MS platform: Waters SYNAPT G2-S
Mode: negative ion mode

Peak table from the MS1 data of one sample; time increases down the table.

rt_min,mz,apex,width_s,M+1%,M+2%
3.10,287.058,3.2e2,23,-,-
3.12,433.114,3.2e3,7,26,-
3.12,405.119,2.9e3,4,-,-
3.12,240.124,2.0e3,5,-,-
3.12,275.104,1.8e3,4,-,-
3.12,223.060,1.1e3,4,-,-
3.12,515.081,1.1e3,7,-,-
3.12,231.087,1.1e3,6,-,-
3.12,536.131,6.8e2,7,-,-
3.12,591.283,3.4e2,7,-,-
3.15,289.166,2.5e3,8,17,-
3.15,375.130,2.1e3,5,-,-
3.15,283.155,1.6e3,4,-,-
3.15,373.150,1.3e3,7,-,-
3.15,451.124,6.6e2,7,-,-
3.16,399.166,3.0e3,8,-,-
3.16,211.061,2.2e3,5,-,-
3.16,262.112,2.1e3,6,-,-
3.16,417.178,1.5e3,8,-,-
3.16,361.131,1.2e3,7,-,-
3.16,405.181,1.2e3,7,-,-
3.16,346.132,8.3e2,10,-,-
3.16,269.102,7.0e2,9,-,-
3.16,124.007,4.9e2,14,-,-
3.16,648.231,4.7e2,8,-,-
3.16,565.121,4.6e2,21,-,-
3.16,372.150,4.4e2,13,-,-
3.16,411.129,4.2e2,6,-,-
3.16,318.102,4.1e2,7,-,-
3.18,379.212,3.4e3,5,-,-
3.18,431.193,2.2e3,5,39,-
3.18,307.141,2.0e3,4,-,-
3.18,315.181,7.9e2,7,-,-
3.18,489.142,7.4e2,7,-,-
3.18,139.040,4.2e2,25,-,-
3.18,260.093,3.9e2,7,-,-
3.18,220.992,3.4e2,15,-,-
3.18,214.965,2.9e2,16,-,-
3.20,248.093,3.8e3,4,-,-
3.20,358.150,2.7e3,4,-,-
3.20,276.091,1.7e3,4,-,-
3.20,243.123,1.3e3,14,-,-
3.20,199.134,1.1e3,4,-,-
3.20,306.138,9.6e2,11,-,-
3.20,162.023,8.9e2,9,-,-
3.20,266.140,7.8e2,4,-,-
3.20,429.177,7.7e2,5,-,-
3.20,465.105,6.2e2,6,-,-
3.20,371.080,6.1e2,3,-,-
3.20,302.054,5.5e2,14,-,-
3.20,317.160,5.4e2,5,-,-
3.20,253.057,5.2e2,5,-,-
3.20,547.147,4.8e2,5,-,-
3.20,367.014,4.6e2,6,-,-
3.20,681.205,4.0e2,7,-,-
3.20,282.099,3.8e2,10,-,-
3.20,314.056,3.7e2,4,-,-
3.22,403.198,4.3e3,5,27,-
3.22,273.171,3.0e3,4,-,-
3.22,171.102,2.8e3,4,-,-
3.22,439.161,2.5e3,4,-,-
3.22,637.142,2.4e3,9,36,-
3.22,236.093,1.9e3,4,-,-
3.22,383.131,1.4e3,4,-,-
3.22,272.055,1.2e3,3,-,-
3.22,128.035,1.0e3,4,-,-
3.22,389.145,1.0e3,7,-,-
3.22,200.129,9.1e2,4,-,-
3.22,467.086,9.1e2,4,-,-
3.22,226.108,8.4e2,6,-,-
3.22,215.129,7.1e2,6,-,-
3.22,261.134,5.4e2,4,-,-
3.22,343.140,5.0e2,6,-,-
3.22,205.008,4.9e2,10,-,-
3.22,539.123,4.7e2,11,-,-
3.23,217.145,4.4e3,4,-,-
3.23,195.114,4.1e3,3,-,-
3.23,186.056,2.8e3,4,-,-
3.23,403.160,2.0e3,4,-,-
3.23,248.005,1.5e3,21,-,-
3.23,417.212,1.2e3,4,-,-
3.23,405.212,1.0e3,3,-,-
3.23,324.016,9.6e2,4,-,-
3.23,256.119,9.1e2,4,-,-
3.23,256.028,8.9e2,4,-,-
3.23,130.066,8.6e2,4,-,-
3.23,116.050,7.0e2,4,-,-
3.23,433.208,6.5e2,10,-,-
3.23,305.108,5.6e2,6,-,-
3.23,207.067,4.8e2,10,-,-
3.23,493.135,4.3e2,7,-,-
3.23,334.134,4.2e2,12,-,-
3.25,240.124,4.0e3,4,15,-
3.25,359.171,3.9e3,4,-,-
3.25,308.154,1.3e3,11,-,-
3.25,229.108,1.1e3,5,-,-
3.25,348.175,7.7e2,9,-,-
3.25,361.223,5.4e2,14,-,-
3.25,329.123,4.0e2,10,-,-
3.25,167.071,3.1e2,17,-,-
